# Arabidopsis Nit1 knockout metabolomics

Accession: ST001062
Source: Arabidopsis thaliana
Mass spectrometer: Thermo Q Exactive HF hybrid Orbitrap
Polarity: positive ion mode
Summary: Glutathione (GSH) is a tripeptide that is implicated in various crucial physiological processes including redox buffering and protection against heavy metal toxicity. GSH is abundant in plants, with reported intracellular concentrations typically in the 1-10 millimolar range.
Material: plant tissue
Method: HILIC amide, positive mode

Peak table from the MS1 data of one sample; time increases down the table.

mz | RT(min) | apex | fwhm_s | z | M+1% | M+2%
230.187 | 7.91 | 1.8e6 | 7 | 1 | 12 | -
348.140 | 7.91 | 1.8e6 | 3 | 1 | 16 | -
447.159 | 7.91 | 1.7e6 | 2 | 1 | 19 | -
463.133 | 7.91 | 1.4e6 | 3 | 1 | 19 | -
305.085 | 7.91 | 1.3e6 | 2 | - | - | -
129.055 | 7.91 | 1.2e6 | 6 | - | - | -
230.103 | 7.92 | 4.7e6 | 2 | 1 | 11 | -
171.077 | 7.92 | 4.6e6 | 15 | - | - | -
144.066 | 7.92 | 4.5e6 | 2 | - | - | -
529.222 | 7.92 | 3.8e6 | 2 | 1 | 28 | -
180.069 | 7.92 | 3.7e6 | 4 | 1 | 9 | 5
261.145 | 7.92 | 3.1e6 | 2 | - | - | -
241.074 | 7.92 | 1.6e6 | 10 | 1 | 16 | -
293.171 | 7.92 | 1.2e6 | 5 | - | - | -
406.115 | 7.92 | 1.1e6 | 2 | - | - | -
90.055 | 7.92 | 1.0e6 | 3 | - | - | -
422.089 | 7.92 | 1.0e6 | 2 | - | - | -
74.097 | 7.92 | 3.5e6 | 5 | 1 | 7 | -
166.053 | 7.92 | 3.0e6 | 2 | - | - | -
149.027 | 7.92 | 1.3e6 | 2 | - | - | -
147.022 | 7.92 | 1.3e6 | 5 | - | - | -
308.134 | 7.92 | 9.9e5 | 3 | - | - | -
84.045 | 7.94 | 1.6e6 | 24 | - | - | -
115.087 | 7.94 | 1.5e6 | 4 | - | - | -
234.109 | 7.94 | 1.0e6 | 3 | - | - | -
100.076 | 7.95 | 7.4e6 | 3 | - | - | -
375.115 | 7.95 | 2.3e6 | 3 | 1 | 16 | -
258.145 | 7.96 | 4.9e6 | 4 | 1 | 14 | -
269.184 | 7.96 | 4.9e6 | 2 | - | - | -
136.093 | 7.96 | 4.1e6 | 3 | - | - | -
515.260 | 7.96 | 2.7e6 | 3 | 1 | 30 | -
323.124 | 7.96 | 2.4e6 | 3 | 1 | 27 | -
471.117 | 7.96 | 2.3e6 | 3 | 1 | 21 | -
233.113 | 7.96 | 2.2e6 | 5 | - | - | -
605.206 | 7.96 | 2.2e6 | 2 | 1 | 35 | -
212.103 | 7.96 | 1.8e6 | 2 | - | - | -
110.027 | 7.96 | 1.7e6 | 3 | - | - | -
72.045 | 7.96 | 1.5e6 | 3 | - | - | -
560.165 | 7.96 | 9.7e5 | 3 | - | - | -
235.111 | 7.97 | 3.2e6 | 5 | - | - | -
349.112 | 7.97 | 2.5e6 | 3 | 1 | 17 | -
365.085 | 7.97 | 2.4e6 | 2 | - | - | -
254.070 | 7.97 | 1.5e6 | 2 | - | - | -
416.177 | 7.97 | 1.4e6 | 3 | - | - | -
388.182 | 7.97 | 1.1e6 | 3 | - | - | -
553.144 | 7.97 | 1.1e6 | 3 | - | - | -
206.085 | 7.97 | 2.9e6 | 3 | 1 | 10 | -
303.138 | 7.98 | 1.3e6 | 2 | - | - | -
136.099 | 7.99 | 5.1e6 | 2 | - | - | -
300.129 | 7.99 | 3.6e6 | 2 | 1 | 13 | -
86.060 | 7.99 | 2.7e6 | 4 | - | - | -
436.145 | 7.99 | 8.1e6 | 2 | 1 | 19 | -
116.071 | 7.99 | 7.7e6 | 13 | - | - | -
332.146 | 7.99 | 4.4e6 | 2 | 1 | 14 | -
265.068 | 7.99 | 4.0e6 | 2 | 1 | 11 | 11
337.140 | 7.99 | 3.1e6 | 2 | 1 | 22 | -
173.056 | 7.99 | 2.3e6 | 5 | - | - | -
260.161 | 7.99 | 1.7e6 | 2 | - | - | -
286.176 | 7.99 | 1.4e6 | 5 | 1 | 20 | -
252.127 | 7.99 | 1.4e6 | 2 | - | - | -
326.108 | 7.99 | 1.3e6 | 2 | - | - | -
365.182 | 7.99 | 1.1e6 | 3 | 1 | 31 | -
445.241 | 7.99 | 1.1e6 | 2 | - | - | -
187.108 | 7.99 | 1.1e6 | 6 | - | - | -
397.154 | 8.00 | 8.7e6 | 2 | 1 | 17 | 4
88.076 | 8.00 | 7.3e6 | 3 | - | - | -
198.088 | 8.00 | 6.4e6 | 2 | 1 | 6 | 7
419.112 | 8.00 | 5.3e6 | 2 | 1 | 17 | -
262.129 | 8.00 | 3.4e6 | 5 | - | - | -
259.141 | 8.00 | 3.4e6 | 2 | 1 | 12 | 28
125.023 | 8.00 | 3.3e6 | 2 | - | - | -
305.087 | 8.00 | 2.2e6 | 2 | - | - | -
258.098 | 8.00 | 2.1e6 | 3 | - | - | -
357.214 | 8.00 | 2.1e6 | 3 | 1 | 19 | -
366.170 | 8.00 | 1.9e6 | 2 | 1 | 17 | -
222.098 | 8.00 | 1.1e6 | 7 | - | - | -
143.034 | 8.00 | 1.0e6 | 2 | - | - | -
266.160 | 8.01 | 7.4e6 | 3 | 1 | 11 | -
256.082 | 8.02 | 8.4e6 | 3 | 1 | 12 | -
148.097 | 8.02 | 2.7e6 | 2 | - | - | -
407.078 | 8.02 | 2.0e6 | 3 | 1 | 17 | -
391.104 | 8.02 | 1.6e6 | 3 | 1 | 24 | -
386.166 | 8.02 | 1.3e6 | 3 | 1 | 16 | -
350.145 | 8.02 | 1.1e6 | 5 | 1 | 18 | -
203.103 | 8.03 | 2.8e6 | 3 | 1 | 10 | -
176.103 | 8.03 | 2.5e6 | 8 | 1 | 8 | -
319.100 | 8.03 | 2.3e6 | 3 | 1 | 12 | -
314.145 | 8.03 | 1.9e6 | 5 | - | - | -
541.183 | 8.03 | 1.3e6 | 2 | - | - | -
270.182 | 8.03 | 1.2e6 | 3 | - | - | -
335.074 | 8.03 | 1.1e6 | 3 | - | - | -
275.124 | 8.03 | 8.3e6 | 3 | 1 | 12 | -
147.077 | 8.03 | 2.7e6 | 9 | 1 | 7 | -
295.129 | 8.03 | 1.6e6 | 3 | 1 | 20 | -
419.193 | 8.03 | 1.5e6 | 2 | 1 | 20 | -
452.177 | 8.03 | 1.2e6 | 2 | 1 | 18 | -
294.119 | 8.03 | 1.1e6 | 3 | - | - | -
187.156 | 8.04 | 6.8e6 | 3 | 1 | 10 | -
357.070 | 8.04 | 1.3e6 | 2 | - | - | -
370.155 | 8.04 | 1.1e6 | 4 | 1 | 10 | -
130.086 | 8.04 | 9.9e5 | 5 | - | - | -
341.135 | 8.04 | 9.6e5 | 3 | - | - | -
102.092 | 8.05 | 1.9e6 | 4 | - | - | -
319.114 | 8.05 | 1.1e6 | 3 | 1 | 24 | -
100.076 | 8.06 | 7.0e6 | 4 | - | - | -
184.181 | 8.06 | 2.0e6 | 2 | 1 | 14 | -
372.084 | 8.06 | 1.3e6 | 2 | - | - | -
377.185 | 8.06 | 1.2e6 | 2 | - | - | -
122.081 | 8.06 | 1.2e6 | 3 | - | - | -
205.119 | 8.06 | 8.4e6 | 3 | 1 | 10 | -
349.115 | 8.06 | 8.2e6 | 3 | 1 | 17 | -
374.166 | 8.06 | 6.7e6 | 3 | 1 | 15 | -
123.065 | 8.06 | 4.0e6 | 2 | - | - | -
285.118 | 8.06 | 3.4e6 | 3 | 1 | 10 | 7
215.114 | 8.06 | 3.2e6 | 2 | - | - | -
305.146 | 8.06 | 2.4e6 | 3 | 1 | 10 | -
381.062 | 8.06 | 2.1e6 | 3 | 1 | 16 | -
365.088 | 8.06 | 1.9e6 | 3 | 1 | 18 | -
330.176 | 8.06 | 1.9e6 | 4 | 1 | 13 | -
114.055 | 8.06 | 1.8e6 | 7 | - | - | -
279.119 | 8.06 | 1.8e6 | 5 | - | - | -
388.058 | 8.06 | 1.3e6 | 2 | - | - | -
270.119 | 8.06 | 1.3e6 | 2 | - | - | -
360.133 | 8.06 | 1.3e6 | 3 | - | - | -
350.102 | 8.06 | 1.2e6 | 2 | 1 | 12 | -
432.208 | 8.06 | 1.1e6 | 2 | - | - | -
294.155 | 8.06 | 1.1e6 | 3 | - | - | -
163.080 | 8.06 | 1.1e6 | 6 | - | - | -
105.055 | 8.06 | 1.0e6 | 4 | - | - | -
100.076 | 8.07 | 7.1e6 | 2 | - | - | -
356.077 | 8.07 | 3.9e6 | 3 | - | - | -
87.044 | 8.07 | 1.2e6 | 4 | - | - | -
129.066 | 8.07 | 1.1e6 | 1 | - | - | -
212.023 | 8.08 | 2.1e6 | 3 | - | - | -
233.092 | 8.08 | 7.2e6 | 2 | 1 | 17 | -
130.050 | 8.08 | 6.5e6 | 3 | 1 | 5 | -
266.160 | 8.08 | 5.0e6 | 2 | 1 | 12 | -
395.193 | 8.08 | 4.0e6 | 2 | 1 | 18 | -
248.113 | 8.08 | 3.5e6 | 2 | 1 | 11 | -
258.119 | 8.08 | 3.2e6 | 3 | 1 | 10 | -
192.069 | 8.08 | 2.6e6 | 3 | - | - | -
263.074 | 8.08 | 2.4e6 | 3 | 1 | 9 | -
192.087 | 8.08 | 1.6e6 | 5 | - | - | -
330.140 | 8.08 | 1.5e6 | 4 | - | - | -
263.124 | 8.08 | 1.3e6 | 6 | - | - | -
223.082 | 8.08 | 1.3e6 | 3 | - | - | -
516.245 | 8.08 | 1.1e6 | 2 | 1 | 20 | -
280.085 | 8.09 | 5.5e6 | 2 | 1 | 12 | 5
228.171 | 8.09 | 4.1e6 | 3 | 1 | 12 | -
174.076 | 8.09 | 1.4e6 | 3 | - | - | -
303.138 | 8.09 | 1.3e6 | 4 | 1 | 16 | 10
325.143 | 8.09 | 1.1e6 | 2 | 1 | 19 | -
254.087 | 8.10 | 2.0e6 | 3 | - | - | -
408.143 | 8.10 | 1.7e6 | 2 | - | - | -
240.207 | 8.10 | 1.4e6 | 3 | 1 | 15 | -
74.060 | 8.10 | 2.7e6 | 2 | - | - | -
113.000 | 8.10 | 2.5e6 | 5 | - | - | -
209.085 | 8.11 | 1.4e6 | 3 | - | - | -
83.060 | 8.12 | 3.6e6 | 3 | - | - | -
303.167 | 8.12 | 2.7e6 | 2 | - | - | -
429.133 | 8.12 | 2.6e6 | 3 | 1 | 26 | -
70.065 | 8.12 | 2.6e6 | 2 | - | - | -
134.097 | 8.12 | 2.2e6 | 3 | - | - | -
235.093 | 8.12 | 1.7e6 | 3 | - | - | -
156.150 | 8.12 | 1.0e6 | 2 | - | - | -
435.188 | 8.12 | 9.8e5 | 2 | - | - | -
189.124 | 8.13 | 8.2e6 | 3 | 1 | 9 | -
112.076 | 8.13 | 6.0e6 | 3 | 1 | 3 | -
130.069 | 8.13 | 5.6e6 | 3 | 1 | 8 | -
404.177 | 8.13 | 4.9e6 | 3 | 1 | 20 | 3
112.087 | 8.13 | 4.4e6 | 4 | 1 | 5 | -
217.119 | 8.13 | 3.8e6 | 3 | - | - | -
249.108 | 8.13 | 3.6e6 | 7 | - | - | -
230.198 | 8.13 | 2.9e6 | 3 | 1 | 11 | -
349.209 | 8.13 | 2.5e6 | 3 | - | - | -
356.119 | 8.13 | 2.0e6 | 5 | - | - | -
200.176 | 8.13 | 1.9e6 | 3 | - | - | -
197.090 | 8.13 | 1.7e6 | 3 | - | - | -
213.064 | 8.13 | 1.6e6 | 3 | - | - | -
265.122 | 8.13 | 1.6e6 | 9 | - | - | -
208.082 | 8.13 | 1.0e6 | 4 | - | - | -
516.193 | 8.13 | 2.2e6 | 3 | 1 | 20 | -
414.161 | 8.13 | 2.0e6 | 3 | 1 | 12 | -
426.118 | 8.13 | 1.5e6 | 6 | 1 | 28 | -
416.177 | 8.14 | 3.1e6 | 3 | 1 | 17 | -
435.090 | 8.14 | 2.5e6 | 4 | 1 | 18 | -
84.045 | 8.14 | 2.2e6 | 7 | - | - | -
419.117 | 8.14 | 1.8e6 | 4 | - | - | -
121.063 | 8.14 | 1.7e6 | 4 | - | - | -
335.074 | 8.14 | 1.5e6 | 3 | - | - | -
278.106 | 8.14 | 1.2e6 | 3 | - | - | -
315.122 | 8.14 | 9.6e5 | 5 | - | - | -
100.076 | 8.15 | 7.0e6 | 3 | - | - | -
164.071 | 8.15 | 3.9e6 | 3 | 1 | 9 | -
162.095 | 8.15 | 2.8e6 | 3 | - | - | -
222.080 | 8.15 | 2.7e6 | 3 | - | - | -
329.135 | 8.15 | 2.0e6 | 2 | - | - | -
357.214 | 8.15 | 1.9e6 | 6 | 1 | 26 | -
252.127 | 8.15 | 1.4e6 | 6 | - | - | -
494.187 | 8.15 | 1.2e6 | 3 | - | - | -
446.130 | 8.15 | 1.1e6 | 3 | - | - | -
506.188 | 8.15 | 1.0e6 | 2 | - | - | -
177.087 | 8.15 | 4.6e6 | 4 | - | - | -
419.145 | 8.15 | 2.2e6 | 2 | 1 | 27 | -
306.049 | 8.15 | 2.2e6 | 3 | - | - | -
150.076 | 8.16 | 1.1e6 | 6 | - | - | -
90.055 | 8.17 | 6.3e6 | 5 | - | - | -
187.108 | 8.17 | 5.9e6 | 4 | 1 | 19 | -
236.059 | 8.17 | 1.8e6 | 7 | - | - | -
259.093 | 8.17 | 1.5e6 | 4 | - | - | -
306.149 | 8.17 | 1.5e6 | 3 | 1 | 20 | -
268.082 | 8.17 | 1.2e6 | 12 | - | - | -
229.130 | 8.18 | 1.7e6 | 2 | - | - | -
275.017 | 8.18 | 1.4e6 | 8 | - | - | -
220.064 | 8.18 | 1.4e6 | 3 | - | - | -
260.113 | 8.18 | 1.4e6 | 4 | - | - | -
392.102 | 8.18 | 1.1e6 | 3 | - | - | -
259.043 | 8.18 | 1.0e6 | 8 | - | - | -
416.119 | 8.18 | 1.0e6 | 3 | 1 | 27 | -
184.072 | 8.18 | 3.2e6 | 3 | 1 | 10 | 7
319.097 | 8.18 | 2.4e6 | 3 | 1 | 11 | -
245.006 | 8.18 | 1.6e6 | 3 | - | - | -
229.032 | 8.18 | 1.3e6 | 2 | - | - | -
326.109 | 8.18 | 9.8e5 | 3 | - | - | -
286.093 | 8.19 | 5.1e6 | 4 | 1 | 14 | -
277.103 | 8.19 | 1.9e6 | 3 | - | - | -
241.082 | 8.19 | 1.3e6 | 4 | - | - | -
199.189 | 8.19 | 1.1e6 | 47 | - | - | -
118.086 | 8.20 | 3.5e6 | 13 | - | - | -
252.108 | 8.20 | 2.3e6 | 4 | 1 | 12 | -
349.172 | 8.20 | 1.8e6 | 4 | 1 | 11 | -
240.207 | 8.20 | 1.4e6 | 3 | - | - | -
247.129 | 8.20 | 3.6e6 | 2 | 1 | 12 | -
307.132 | 8.20 | 9.7e5 | 3 | - | - | -
116.071 | 8.21 | 8.2e6 | 3 | - | - | -
261.109 | 8.21 | 2.3e6 | 3 | 1 | 11 | -
71.049 | 8.21 | 1.5e6 | 2 | - | - | -
432.246 | 8.21 | 1.4e6 | 3 | 1 | 17 | -
502.263 | 8.23 | 3.0e6 | 2 | 1 | 22 | -
125.043 | 8.23 | 2.5e6 | 1 | 1 | 8 | -
212.023 | 8.23 | 1.1e6 | 2 | - | - | -
344.076 | 8.23 | 1.0e6 | 4 | - | - | -
197.173 | 8.23 | 2.0e6 | 49 | - | - | -
100.076 | 8.24 | 7.3e6 | 4 | 1 | 6 | -
346.055 | 8.24 | 1.6e6 | 3 | - | - | -
287.135 | 8.24 | 1.0e6 | 4 | - | - | -
64.019 | 8.25 | 5.4e6 | 5 | - | - | -
74.060 | 8.25 | 2.9e6 | 8 | - | - | -
118.065 | 8.25 | 1.8e6 | 25 | - | - | -
194.154 | 8.26 | 1.2e6 | 49 | - | - | -
64.020 | 8.27 | 7.3e6 | 3 | - | - | -
152.057 | 8.27 | 5.6e6 | 4 | - | - | -
170.165 | 8.27 | 5.4e6 | 4 | 1 | 10 | -
331.151 | 8.27 | 4.7e6 | 3 | 1 | 18 | -
245.161 | 8.27 | 3.0e6 | 4 | 1 | 13 | -
73.029 | 8.27 | 2.1e6 | 4 | - | - | -
388.136 | 8.27 | 2.8e6 | 3 | - | - | -
100.076 | 8.28 | 7.1e6 | 9 | - | - | -
158.027 | 8.28 | 4.8e6 | 10 | - | - | -
488.211 | 8.28 | 1.7e6 | 2 | 1 | 21 | -
289.122 | 8.28 | 1.4e6 | 2 | - | - | -
164.092 | 8.28 | 1.2e6 | 5 | - | - | -
125.071 | 8.29 | 1.3e6 | 5 | - | - | -
207.080 | 8.29 | 1.2e6 | 3 | - | - | -
206.103 | 8.29 | 7.4e6 | 4 | 1 | 7 | -
176.105 | 8.29 | 3.1e6 | 2 | - | - | -
70.065 | 8.29 | 2.4e6 | 3 | - | - | -
139.087 | 8.29 | 1.8e6 | 2 | - | - | -
258.110 | 8.29 | 1.4e6 | 4 | - | - | -
279.101 | 8.29 | 1.0e6 | 2 | - | - | -
398.130 | 8.29 | 9.5e5 | 4 | - | - | -
251.106 | 8.30 | 7.6e6 | 3 | - | - | -
97.029 | 8.30 | 3.5e6 | 1 | - | - | -
254.114 | 8.30 | 2.2e6 | 3 | - | - | -
233.121 | 8.30 | 1.7e6 | 6 | 2 | 37 | -
517.225 | 8.30 | 1.3e6 | 4 | - | - | -
143.082 | 8.30 | 1.1e6 | 5 | - | - | -
176.092 | 8.31 | 2.5e6 | 4 | - | - | -
99.044 | 8.31 | 2.0e6 | 1 | - | - | -
361.070 | 8.31 | 1.3e6 | 2 | - | - | -
462.182 | 8.32 | 6.3e6 | 3 | 1 | 20 | -
256.102 | 8.32 | 3.9e6 | 3 | 1 | 10 | -
238.092 | 8.32 | 2.2e6 | 3 | - | - | -
527.159 | 8.32 | 1.5e6 | 3 | - | - | -
400.145 | 8.33 | 6.6e6 | 2 | - | - | -
263.088 | 8.33 | 6.4e6 | 2 | 1 | 9 | 10
259.082 | 8.33 | 5.5e6 | 4 | 1 | 13 | -
342.140 | 8.33 | 5.1e6 | 3 | 1 | 16 | -
99.044 | 8.33 | 3.4e6 | 3 | - | - | -
239.059 | 8.33 | 3.3e6 | 2 | - | - | -
358.135 | 8.33 | 2.2e6 | 3 | 1 | 18 | 69
522.203 | 8.33 | 1.7e6 | 3 | - | - | -
550.178 | 8.33 | 1.6e6 | 2 | - | - | -
308.098 | 8.33 | 1.6e6 | 2 | - | - | -
115.039 | 8.33 | 1.5e6 | 3 | - | - | -
271.082 | 8.33 | 1.5e6 | 3 | - | - | -
580.209 | 8.33 | 1.5e6 | 2 | - | - | -
347.095 | 8.33 | 1.4e6 | 2 | - | - | -
363.069 | 8.33 | 1.4e6 | 2 | - | - | -
274.093 | 8.33 | 1.3e6 | 6 | - | - | -
277.092 | 8.33 | 1.2e6 | 3 | - | - | -
205.082 | 8.33 | 1.1e6 | 3 | - | - | -
562.198 | 8.33 | 1.1e6 | 2 | - | - | -
284.098 | 8.33 | 9.9e5 | 3 | - | - | -
534.204 | 8.33 | 9.5e5 | 2 | - | - | -
198.097 | 8.33 | 7.8e6 | 4 | 1 | 9 | -
69.034 | 8.33 | 4.1e6 | 3 | - | - | -
307.103 | 8.33 | 4.0e6 | 3 | 1 | 11 | -
90.036 | 8.33 | 3.4e6 | 3 | - | - | -
90.037 | 8.33 | 2.2e6 | 3 | - | - | -
109.029 | 8.33 | 2.0e6 | 4 | - | - | -
168.066 | 8.33 | 1.8e6 | 3 | - | - | -
265.122 | 8.33 | 1.5e6 | 3 | - | - | -
340.124 | 8.34 | 2.5e6 | 4 | 1 | 14 | -
252.144 | 8.34 | 2.5e6 | 3 | 1 | 7 | -
252.108 | 8.34 | 2.0e6 | 8 | - | - | -
210.080 | 8.34 | 2.0e6 | 5 | - | - | -
246.145 | 8.34 | 1.9e6 | 3 | - | - | -
204.087 | 8.34 | 1.3e6 | 4 | - | - | -
330.140 | 8.34 | 1.2e6 | 9 | - | - | -
222.080 | 8.35 | 6.5e6 | 6 | 1 | 10 | -
116.071 | 8.35 | 5.4e6 | 4 | - | - | -
504.193 | 8.35 | 5.3e6 | 3 | 1 | 26 | 6
234.098 | 8.35 | 4.0e6 | 4 | 1 | 11 | -
261.108 | 8.35 | 3.1e6 | 2 | - | - | -
174.088 | 8.35 | 2.0e6 | 5 | - | - | -
144.066 | 8.35 | 6.9e6 | 2 | 1 | 7 | -
143.154 | 8.35 | 3.7e6 | 3 | 1 | 10 | -
209.045 | 8.35 | 1.5e6 | 3 | - | - | -
116.071 | 8.36 | 4.8e6 | 3 | - | - | -
263.124 | 8.36 | 2.7e6 | 5 | 1 | 17 | -
130.086 | 8.36 | 1.4e6 | 3 | - | - | -
148.079 | 8.37 | 3.4e6 | 3 | - | - | -
616.151 | 8.37 | 2.4e6 | 2 | 1 | 41 | -
354.079 | 8.37 | 2.2e6 | 2 | - | - | -
279.101 | 8.37 | 1.2e6 | 2 | - | - | -
552.157 | 8.37 | 1.2e6 | 2 | 1 | 37 | -
84.081 | 8.37 | 9.7e5 | 3 | - | - | -
429.044 | 8.37 | 8.2e6 | 2 | 1 | 16 | 7
413.070 | 8.37 | 3.0e6 | 2 | 1 | 23 | -
466.120 | 8.37 | 2.1e6 | 2 | 1 | 20 | -
388.182 | 8.37 | 1.7e6 | 7 | 1 | 21 | -
195.069 | 8.38 | 4.8e6 | 3 | 1 | 8 | -
275.135 | 8.38 | 2.4e6 | 2 | - | - | -
231.182 | 8.38 | 1.3e6 | 3 | - | - | -
220.082 | 8.38 | 1.3e6 | 3 | - | - | -
245.114 | 8.39 | 6.2e6 | 3 | 1 | 12 | -
230.079 | 8.39 | 5.1e6 | 2 | 1 | 6 | 6
178.108 | 8.39 | 2.3e6 | 2 | - | - | -
245.125 | 8.39 | 1.5e6 | 3 | - | - | -
175.072 | 8.39 | 1.2e6 | 2 | - | - | -
153.076 | 8.39 | 5.7e6 | 3 | 1 | 4 | 11
400.145 | 8.39 | 3.4e6 | 3 | 1 | 20 | -
315.129 | 8.39 | 2.6e6 | 3 | 1 | 10 | -
337.111 | 8.39 | 2.3e6 | 4 | 1 | 6 | -
117.055 | 8.39 | 1.8e6 | 3 | - | - | -
284.117 | 8.39 | 1.8e6 | 7 | - | - | -
390.161 | 8.39 | 1.5e6 | 3 | - | - | -
244.166 | 8.39 | 1.3e6 | 4 | - | - | -
353.085 | 8.39 | 1.3e6 | 4 | - | - | -
360.186 | 8.39 | 9.7e5 | 3 | - | - | -
244.129 | 8.40 | 8.6e6 | 3 | 1 | 11 | -
100.076 | 8.40 | 7.2e6 | 14 | - | - | -
390.086 | 8.40 | 3.7e6 | 2 | 1 | 14 | -
118.086 | 8.40 | 2.3e6 | 2 | - | - | -
184.108 | 8.40 | 1.9e6 | 3 | - | - | -
730.168 | 8.40 | 1.6e6 | 2 | 1 | 27 | -
370.099 | 8.40 | 1.2e6 | 2 | - | - | -
150.076 | 8.40 | 1.1e6 | 3 | - | - | -
62.060 | 8.41 | 9.7e5 | 3 | - | - | -
173.092 | 8.41 | 4.8e6 | 4 | 1 | 12 | -
192.100 | 8.41 | 2.2e6 | 3 | - | - | -
128.071 | 8.42 | 3.4e6 | 6 | 1 | 7 | -
252.145 | 8.43 | 2.1e6 | 3 | 1 | 19 | -
192.087 | 8.44 | 4.2e6 | 2 | - | - | -
198.089 | 8.44 | 3.2e6 | 6 | 1 | 8 | -
146.142 | 8.44 | 8.3e6 | 2 | 1 | 6 | -
187.108 | 8.44 | 4.7e6 | 2 | 1 | 15 | -
114.103 | 8.44 | 3.0e6 | 2 | - | - | -
72.081 | 8.44 | 2.5e6 | 3 | - | - | -
118.086 | 8.44 | 2.2e6 | 3 | - | - | -
74.071 | 8.44 | 1.5e6 | 2 | - | - | -
286.151 | 8.44 | 1.4e6 | 2 | - | - | -
198.124 | 8.45 | 5.7e6 | 2 | 1 | 10 | -
180.069 | 8.45 | 4.4e6 | 2 | - | - | -
141.001 | 8.45 | 1.8e6 | 31 | - | - | -
232.120 | 8.45 | 1.3e6 | 7 | - | - | -
280.636 | 8.45 | 9.7e5 | 2 | - | - | -
402.248 | 8.46 | 6.2e6 | 2 | - | - | -
296.066 | 8.46 | 4.1e6 | 5 | - | - | -
280.093 | 8.47 | 4.7e6 | 2 | - | - | -
98.984 | 8.47 | 2.5e6 | 2 | - | - | -
130.041 | 8.47 | 1.5e6 | 4 | - | - | -
125.000 | 8.48 | 5.4e6 | 5 | - | - | -
184.073 | 8.48 | 4.6e6 | 5 | - | - | -
263.254 | 8.48 | 2.8e6 | 2 | - | - | -
64.778 | 8.48 | 1.5e6 | 4 | - | - | -
166.063 | 8.48 | 1.1e6 | 1 | - | - | -
253.116 | 8.48 | 3.1e6 | 2 | - | - | -
64.777 | 8.48 | 2.3e6 | 4 | - | - | -
